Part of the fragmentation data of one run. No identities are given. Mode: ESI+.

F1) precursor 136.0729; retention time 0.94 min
mz|Rel. Int.
91.0508|190
119.0510|138
136.0749|1000

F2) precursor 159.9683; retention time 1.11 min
mz|Rel. Int.
108.9906|62
113.0092|62
114.0581|72
114.1095|36
118.0449|49
121.0632|57
127.0312|46
128.9367|72
128.9501|85
129.0711|67
131.9699|59
132.0620|64
132.9451|49
140.9473|54
141.0155|90
141.9614|69
143.0151|1000
144.0122|72
150.0197|141
153.0659|59
153.9563|49
159.9702|111

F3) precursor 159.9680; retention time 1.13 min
mz|Rel. Int.
86.9477|76
99.9471|87
106.9904|47
112.9592|105
113.9616|62
115.0307|102
117.9356|73
127.0034|193
128.9495|196
130.0049|47
132.0827|69
134.9858|138
141.0143|87
141.9684|138
143.0146|1000
144.0165|76
144.0835|98
146.9576|84
150.0223|73
153.9585|91
159.9653|178

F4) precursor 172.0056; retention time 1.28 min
mz|Rel. Int.
84.0902|103
84.9578|66
85.0633|70
88.9509|169
103.0556|88
111.0773|81
111.9813|77
113.0350|85
126.9131|55
129.9987|55
132.0084|140
139.0116|55
153.9922|136
157.0255|103
160.0448|110
167.9582|103
172.0074|1000

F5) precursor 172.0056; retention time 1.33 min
mz|Rel. Int.
84.9563|70
112.9678|85
113.0598|67
125.9856|73
127.0352|58
128.0595|55
129.1112|112
131.0036|91
142.0636|55
144.0615|70
146.0738|76
148.9753|55
149.9377|73
153.9957|230
154.9924|58
162.0133|61
172.0041|1000

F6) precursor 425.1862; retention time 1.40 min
mz|Rel. Int.
84.0444|110
84.0820|275
110.0684|229
120.0794|131
129.1040|156
136.0750|263
141.1349|104
142.0836|128
144.0839|110
152.1117|98
190.0586|177
197.1262|144
204.1033|101
215.1040|95
232.1356|101
235.0861|187
303.1189|119
310.1508|95
312.1420|107
314.1312|98
314.1775|116
331.1728|98
343.1579|223
344.1712|101
358.1787|104
374.1094|104
388.1489|104
425.1850|1000

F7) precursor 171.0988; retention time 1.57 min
mz|Rel. Int.
98.0602|120
111.9850|90
130.9603|82
153.0874|75
156.0280|86
171.0989|1000

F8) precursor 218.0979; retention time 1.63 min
mz|Rel. Int.
81.0348|63
97.0636|95
100.0675|68
104.0309|183
108.0693|81
110.9737|41
113.0366|996
114.0399|75
115.0425|106
122.0392|1000
124.0324|66
132.1014|61
142.9991|104
143.0348|45
145.0721|63
146.9945|41
148.0225|61
152.0643|68
161.0124|240
161.0648|525
170.0684|394
171.0298|265
179.0207|127
179.0514|68
182.0737|59
189.0423|260
196.0595|48
207.0518|425

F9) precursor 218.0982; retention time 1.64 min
mz|Rel. Int.
84.9608|76
86.0177|147
97.0210|89
97.0620|89
110.9744|76
113.0359|824
113.1482|103
114.0400|97
122.0405|1000
123.0436|76
124.0334|79
128.9801|82
129.0734|76
143.0329|111
145.0820|126
146.9969|108
148.0781|87
160.0717|82
161.0046|129
161.0652|502
162.0079|97
164.8177|89
166.0583|76
170.0679|429
179.0181|105
189.0427|250
207.0544|826
208.0557|105

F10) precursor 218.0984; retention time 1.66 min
mz|Rel. Int.
84.9577|80
86.0936|29
87.0799|63
97.0634|84
101.0185|28
102.9697|34
104.0303|202
110.9956|34
113.0354|622
113.1543|45
115.0752|85
122.0417|1000
134.0531|30
138.9918|33
142.9991|63
152.0604|102
153.0217|58
161.0106|46
161.0649|701
163.0656|46
170.0686|374
171.0305|90
171.1138|31
189.0413|104
189.0972|37
190.1214|29
207.0541|389
211.0437|33

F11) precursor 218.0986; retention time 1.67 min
mz|Rel. Int.
84.9603|35
86.0955|46
87.0788|76
95.0264|30
96.0291|62
97.0623|55
102.9693|47
104.0317|87
113.0361|591
122.0397|1000
123.0420|38
128.0264|30
128.9919|36
142.9997|73
143.0568|57
152.0297|34
152.0620|122
161.0098|122
161.0652|532
163.0607|34
168.0527|53
170.0683|487
171.0311|60
179.0553|31
189.0442|169
207.0518|309
208.0653|53
208.1089|33

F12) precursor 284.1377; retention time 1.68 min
mz|Rel. Int.
95.0273|49
104.0315|109
108.0722|43
109.0998|55
113.0377|268
115.0749|44
116.0713|44
122.0398|184
124.9875|59
137.0822|47
143.0020|199
152.0648|47
155.0652|218
159.0635|52
161.0659|439
166.9664|65
170.0706|1000
171.0736|47
171.0995|43
172.0636|77
179.0765|50
189.0424|124
200.7758|44
207.0521|321
218.0980|383
228.1479|56
272.1365|75
275.1345|56

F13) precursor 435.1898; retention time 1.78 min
mz|Rel. Int.
86.0947|118
102.0553|60
110.0669|53
120.0818|98
143.0375|198
153.0219|100
161.0489|315
162.0521|65
171.0307|235
179.0560|155
189.0422|255
198.0498|68
207.0536|256
225.0646|222
227.1383|53
247.1223|83
257.1077|91
293.1258|780
294.1279|85
303.1108|203
311.1372|74
316.1651|57
319.0794|59
321.1203|762
339.1314|1000
340.1385|176
386.1775|59
433.2187|87

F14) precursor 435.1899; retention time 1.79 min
mz|Rel. Int.
128.9817|59
143.0359|217
153.0167|63
158.0950|76
161.0478|666
171.0334|274
179.0598|378
189.0401|282
198.0522|61
207.0526|583
211.1411|94
225.0629|147
227.1383|105
247.1202|92
252.0605|70
253.0570|74
255.0705|63
275.1154|120
293.1270|956
303.1134|221
305.1078|66
321.1211|1000
322.1260|106
339.1322|712
340.1389|100
341.1401|61
358.6968|67
433.2208|223

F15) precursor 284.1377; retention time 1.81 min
mz|Rel. Int.
97.0646|80
110.9764|160
113.0361|132
115.0744|194
122.0405|215
124.9939|51
128.9838|151
143.0394|43
146.9986|55
152.0577|102
153.0262|52
155.0682|136
161.0135|56
161.0631|457
162.0642|44
170.0684|749
171.0320|168
178.0434|55
179.0553|51
189.0426|253
207.0517|199
209.0911|70
218.0985|1000
225.0626|66
227.1375|130
243.0513|153
261.0594|285
279.0721|95

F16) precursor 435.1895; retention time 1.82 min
mz|Rel. Int.
143.0353|104
153.0224|92
161.0488|241
171.0336|101
179.0594|256
189.0453|176
197.0683|49
207.0527|243
208.0565|51
211.1438|60
225.0637|159
227.1428|100
230.1182|43
235.0462|102
247.1198|173
251.0835|39
275.1186|82
293.0846|47
293.1267|738
294.1313|68
301.0900|55
303.1105|302
321.1223|633
321.1677|42
322.1234|106
339.1315|1000
340.1335|74
433.2240|133

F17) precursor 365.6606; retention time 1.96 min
mz|Rel. Int.
84.0422|104
84.0816|104
104.0524|124
120.0787|145
132.0769|115
136.0738|1000
145.0569|240
173.0506|157
182.0800|426
184.1063|154
185.1281|101
197.1072|118
213.1613|133
215.1474|115
227.1155|145
233.1642|201
243.1373|145
269.8106|101
271.1523|160
285.1677|163
287.0920|121
299.0926|127
303.1480|112
308.1468|207
317.0992|207
345.0793|145
351.1926|166
365.6573|175

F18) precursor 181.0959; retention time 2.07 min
mz|Rel. Int.
84.9606|76
90.9531|54
96.0657|42
99.9386|56
106.0355|62
108.9562|54
112.9561|121
113.9627|186
122.0052|76
122.0860|110
126.0369|54
134.0607|51
135.0652|59
135.0937|302
139.9649|68
141.9604|59
142.9589|96
148.9700|76
151.1210|68
153.1377|99
154.8833|39
159.9702|206
162.0892|48
163.0629|82
172.0183|54
177.9792|68
181.0983|1000

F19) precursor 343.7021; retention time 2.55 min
mz|Rel. Int.
86.0957|27
112.0851|137
113.0703|29
115.0853|18
120.0798|106
127.0856|89
140.0816|24
142.0967|311
154.0958|26
155.0805|52
156.0943|219
157.1075|63
169.1075|189
172.1093|16
183.1469|53
186.1343|136
187.1368|17
197.1025|106
214.1291|345
215.1310|36
216.1324|42
217.1328|40
229.1537|1000
230.1569|127
231.1587|19
294.1562|19
310.1966|24
311.1811|89

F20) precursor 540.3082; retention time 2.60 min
mz|Rel. Int.
84.0434|36
84.0799|39
86.0960|275
120.0795|106
126.0534|62
129.1011|33
138.0901|39
141.1017|69
155.1174|136
167.1173|34
183.1130|78
183.1492|133
195.1129|62
200.1391|708
201.1420|62
211.1435|77
215.1386|1000
216.1427|113
228.1349|164
229.1408|36
294.1810|49
308.1976|93
316.1852|83
336.1547|91
391.2333|39
417.7390|76
418.2367|75
537.3014|68

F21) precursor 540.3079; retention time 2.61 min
mz|Rel. Int.
86.0953|278
98.0602|40
110.0704|41
120.0798|106
126.0558|43
129.1011|72
141.1004|82
155.1179|139
183.1123|118
183.1479|87
195.1130|50
200.1386|680
201.1405|80
211.1424|58
212.1025|48
215.1381|1000
216.1399|145
217.1411|40
228.1332|222
229.1352|47
294.1800|40
308.1960|83
316.1827|50
336.1539|45
409.2418|64
417.7410|131
418.2408|44
537.3055|82

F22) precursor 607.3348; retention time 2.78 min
mz|Rel. Int.
86.0955|102
116.0713|32
120.0790|53
127.0844|38
133.0600|31
136.0754|169
155.0799|104
183.1495|84
185.1637|95
213.0869|73
213.1600|127
214.1623|25
217.1337|88
230.1132|1000
231.1172|106
233.1278|24
240.1711|33
245.1261|41
252.1320|29
337.2228|50
365.2190|93
376.2245|47
399.2040|29
408.1891|31
473.2758|30
592.3547|26
594.3246|59
595.3282|31

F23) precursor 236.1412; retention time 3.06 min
mz|Rel. Int.
85.0626|86
93.0685|45
96.0192|116
98.0161|65
99.1012|53
120.0824|86
136.0511|510
137.0560|50
138.0444|122
139.0780|74
142.1226|938
143.1229|95
148.0532|71
158.0730|62
166.0600|101
191.1192|59
191.1480|83
192.1385|62
236.1403|1000

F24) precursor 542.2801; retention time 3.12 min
mz|Rel. Int.
84.0788|134
86.0955|265
120.0844|246
127.0884|137
136.0740|1000
137.0784|162
155.0798|433
172.1058|131
183.1497|333
212.1090|126
213.0873|601
217.1336|162
229.1549|224
240.1780|196
245.1257|464
252.1364|209
284.1683|215
312.1490|137
324.2029|148
337.2242|472
365.2322|126
406.2079|137
420.7204|148
437.2121|237
471.7386|123
482.7410|179
498.5064|232
507.4977|187

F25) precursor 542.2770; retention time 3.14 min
mz|Rel. Int.
86.0955|460
120.0793|737
136.0752|1000
165.1300|328
183.1501|839
187.1030|380
188.1057|584
210.1209|350
211.1432|292
213.0861|701
214.0968|299
217.1320|401
229.1554|416
245.1160|336
252.1369|314
259.1180|285
284.1551|423
285.1636|416
309.6665|292
337.2249|350
338.2190|292
353.6576|285
408.1884|285
408.7017|336
437.2043|774
437.7166|453
498.9892|723
510.0156|285

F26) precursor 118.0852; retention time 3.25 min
mz|Rel. Int.
75.9383|51
118.0860|1000

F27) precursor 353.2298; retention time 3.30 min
mz|Rel. Int.
92.0517|80
99.0810|75
115.0880|88
124.0772|64
133.0780|67
142.0213|67
163.0800|80
169.9662|88
175.0068|67
182.1109|62
187.0579|57
190.0784|98
222.0659|129
234.9108|75
241.0468|62
252.0793|67
252.1172|57
267.0973|77
270.0173|75
289.1043|101
291.0618|72
325.0715|67
329.0802|80
333.0588|64
337.0885|75
346.0867|70
351.2175|260
353.2291|1000

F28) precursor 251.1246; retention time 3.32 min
mz|Rel. Int.
84.0902|178
87.0235|142
88.0724|110
95.0861|119
123.0795|100
131.0495|50
133.0651|114
151.1129|55
172.0886|114
174.9701|105
193.0809|119
205.0403|100
208.1016|132
212.0494|128
221.1742|123
227.1112|137
228.0435|78
233.1081|146
234.1401|96
247.0868|82
248.0813|105
249.1469|114
251.1272|1000

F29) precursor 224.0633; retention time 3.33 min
mz|Rel. Int.
129.0310|185
133.0144|255
133.0666|153
137.0069|433
151.0921|198
153.0004|140
166.9977|223
167.0345|204
167.0868|127
169.0325|178
178.9683|108
180.9441|140
180.9812|191
181.9754|153
184.0636|159
187.1429|115
190.9998|1000
192.0010|312
196.9749|376
201.0486|140
205.1209|229
207.0310|669
208.0275|172
209.0081|758
210.0175|312
211.0106|261
214.0185|134
214.9879|134

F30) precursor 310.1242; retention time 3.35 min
mz|Rel. Int.
81.0652|112
82.9451|108
84.9613|88
93.0676|88
102.0894|108
123.1184|410
125.0281|104
139.0631|104
141.0121|667
141.1241|92
142.0164|108
146.9635|88
163.0849|129
185.0356|137
209.1408|125
213.0427|129
215.0378|108
237.0993|92
237.1876|108
254.0805|197
255.1151|96
263.1281|1000
264.1301|96
265.0996|133
277.1036|96
295.2280|161
308.2175|108
310.1250|916

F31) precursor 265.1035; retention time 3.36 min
mz|Rel. Int.
94.0653|135
108.0751|90
109.1021|117
133.0610|112
149.1082|126
172.0374|90
191.1406|126
195.0241|99
207.1105|108
216.9112|117
220.0931|85
223.0794|94
225.0402|94
234.0786|108
246.1279|139
256.1324|166
265.1041|1000

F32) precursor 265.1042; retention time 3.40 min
mz|Rel. Int.
95.0839|58
115.9809|45
133.0651|78
136.0438|60
143.0935|58
145.1054|54
146.0491|41
154.9478|56
157.0135|43
163.0862|39
175.1498|48
181.0539|54
186.1123|56
193.1026|64
200.1154|109
206.1227|112
219.1294|43
222.0892|43
224.1226|66
228.0936|43
233.1287|304
237.1648|48
242.1367|291
251.1443|180
252.1430|64
254.0908|43
259.1334|50
265.1056|1000

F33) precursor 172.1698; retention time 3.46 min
mz|Rel. Int.
84.9601|80
90.9000|101
95.0817|122
116.0071|72
129.0648|101
130.1636|114
131.9296|80
136.9146|110
144.0702|114
148.9535|110
149.0473|143
150.0172|359
150.8454|46
151.0621|110
165.9986|93
166.9878|122
169.0056|89
172.1675|1000

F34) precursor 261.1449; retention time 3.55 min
mz|Rel. Int.
84.0174|95
107.0507|95
125.9899|91
133.0653|129
149.0015|75
155.0468|112
160.9129|170
183.1529|187
189.0469|87
197.1604|58
207.1472|71
208.0684|83
214.9261|133
217.0952|71
219.0576|108
219.1309|95
220.9372|112
221.1535|62
237.1196|79
261.1479|1000

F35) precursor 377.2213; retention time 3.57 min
mz|Rel. Int.
122.0586|98
148.1166|68
152.0022|78
157.8955|62
166.0851|81
181.1245|65
185.0456|78
199.0099|81
201.1110|81
237.0914|104
246.0406|65
249.1128|98
264.9857|91
295.0697|78
296.1036|94
301.0798|65
313.1620|72
315.0645|68
318.0405|68
322.1489|111
330.9614|72
331.1122|72
332.6828|85
341.1406|81
347.6570|88
371.7154|98
375.1932|94
377.2245|1000

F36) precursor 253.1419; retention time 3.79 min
mz|Rel. Int.
93.0670|74
107.0511|71
138.0671|106
146.9988|117
151.0238|92
189.0184|78
191.0258|64
195.0990|213
196.1047|50
207.0559|103
210.1310|124
211.0695|64
213.1474|74
219.0352|82
225.1458|823
226.1482|216
239.1676|82
250.1258|103
251.1312|50
253.1402|1000

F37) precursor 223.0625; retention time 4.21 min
mz|Rel. Int.
86.0976|500
101.9509|345
113.9620|310
129.0716|466
148.0760|379
163.0672|310
167.1026|310
169.0233|500
181.0490|396
182.9800|328
189.0060|655
190.0473|448
191.0056|276
194.9958|517
197.2081|552
198.9697|241
199.0888|931
201.8670|310
207.0308|328
207.1387|1000
208.0358|448
209.0089|431
214.9878|362

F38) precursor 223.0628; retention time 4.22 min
mz|Rel. Int.
76.9357|279
84.9534|372
120.0824|279
123.0851|861
132.0402|605
149.0255|558
151.0265|582
152.0977|1000
156.9431|465
159.0096|651
171.0172|512
172.0389|745
177.9822|488
178.0072|698
180.9432|395
191.0063|512
194.0431|395
207.0458|512
207.1297|884
209.0141|791
211.0223|628
214.0056|302
220.0860|768

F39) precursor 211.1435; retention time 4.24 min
mz|Rel. Int.
82.9461|59
86.0929|168
91.0602|89
114.0904|79
137.0689|102
138.1295|135
153.0729|59
154.0771|112
155.0825|112
155.1532|69
156.1609|79
162.0056|105
165.0924|95
166.1270|76
183.1226|49
183.1497|141
185.1600|92
189.9610|66
193.0077|53
211.1472|1000

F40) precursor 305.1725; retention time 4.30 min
mz|Rel. Int.
84.0431|48
91.0525|217
141.0942|76
150.0918|64
155.1065|33
180.0565|84
190.8993|41
194.1449|62
195.0224|67
198.9931|45
202.1169|55
203.1299|48
212.2374|258
213.0115|76
232.0586|64
235.0126|31
239.9514|43
249.0966|86
263.0180|98
266.0735|55
267.1041|43
270.0971|57
286.8912|45
294.9416|43
303.1222|55
305.1725|1000

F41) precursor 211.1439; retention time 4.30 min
mz|Rel. Int.
86.0969|179
98.0593|66
111.0868|48
114.0901|106
127.0879|70
132.8839|66
138.1295|54
150.0767|84
153.0639|45
164.0220|54
165.1310|48
183.1445|124
186.9772|45
187.9701|66
206.0500|50
208.0669|59
211.1460|1000

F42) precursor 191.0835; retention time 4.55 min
mz|Rel. Int.
105.0695|60
116.9963|62
123.9708|89
131.0797|34
137.0313|89
165.0666|65
170.0158|76
172.0767|65
175.1235|62
189.0682|250
191.0838|1000

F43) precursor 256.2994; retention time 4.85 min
mz|Rel. Int.
85.1006|97
113.9607|131
129.0291|83
169.1891|53
197.0761|68
198.0296|92
207.0143|107
217.0831|112
219.1762|141
239.1474|87
256.2958|1000

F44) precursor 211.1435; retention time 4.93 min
mz|Rel. Int.
84.9622|61
86.0953|71
125.9604|68
137.1077|43
138.1309|51
140.1040|83
155.0159|40
165.1383|45
211.1461|1000

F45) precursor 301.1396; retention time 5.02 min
mz|Rel. Int.
86.0971|122
99.1159|101
135.1129|118
169.1488|76
170.0984|118
219.0270|89
220.0462|63
231.8735|76
245.0768|110
255.1579|93
260.9568|76
276.9949|97
281.1035|122
285.1687|93
287.0122|63
301.1404|1000

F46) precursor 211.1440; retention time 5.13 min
mz|Rel. Int.
86.0977|155
98.0597|64
111.1134|52
127.0907|39
130.9365|49
143.9652|74
143.9838|49
148.9896|67
170.9395|30
174.9841|37
177.1644|47
183.0137|49
183.1468|187
187.0273|123
194.0928|74
195.1379|69
203.9633|52
211.1408|1000

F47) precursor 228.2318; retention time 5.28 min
mz|Rel. Int.
80.9425|75
86.0928|117
90.9780|40
102.1026|49
113.0670|40
114.0866|36
133.0972|29
135.1107|31
153.1039|51
163.9611|49
181.0988|38
182.0784|71
182.1414|51
183.9331|47
207.0348|64
209.9406|27
212.1094|33
219.1362|62
226.2145|31
228.2340|1000

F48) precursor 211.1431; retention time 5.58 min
mz|Rel. Int.
86.0958|75
98.0619|69
114.0898|66
135.1141|69
138.1170|44
143.9958|97
149.0968|60
153.0661|66
154.0664|50
155.1622|116
167.1534|72
175.9541|94
183.1509|81
187.1147|100
194.1170|100
208.1329|91
211.1414|1000

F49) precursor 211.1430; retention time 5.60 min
mz|Rel. Int.
86.0960|132
98.0595|48
125.0665|44
137.0659|48
151.0809|44
154.0819|51
155.1451|70
168.1383|42
183.1472|121
185.0358|40
206.0273|53
207.1317|44
211.1415|1000

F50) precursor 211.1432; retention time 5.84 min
mz|Rel. Int.
86.0969|121
114.0979|68
138.1246|28
148.9422|35
151.0374|45
154.0725|114
168.0462|56
183.1449|53
187.0254|71
211.1410|1000

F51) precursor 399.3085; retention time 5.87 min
mz|Rel. Int.
166.9818|43
209.1151|25
230.8159|32
231.0793|29
272.9761|41
284.0284|28
303.2186|35
342.0007|28
361.0079|29
384.7029|34
393.0491|38
397.2338|23
397.2885|28
399.3073|1000

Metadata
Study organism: Homo sapiens
Instrument: maXis
Setting: anaerobic
Method: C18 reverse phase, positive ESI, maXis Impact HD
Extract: SPE, 100% methanol elution
Strain: Propionibacterium acnes HL037PA1
Material: culture supernatant
Medium: reinforced clostridial medium
Data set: HMP cultures full set
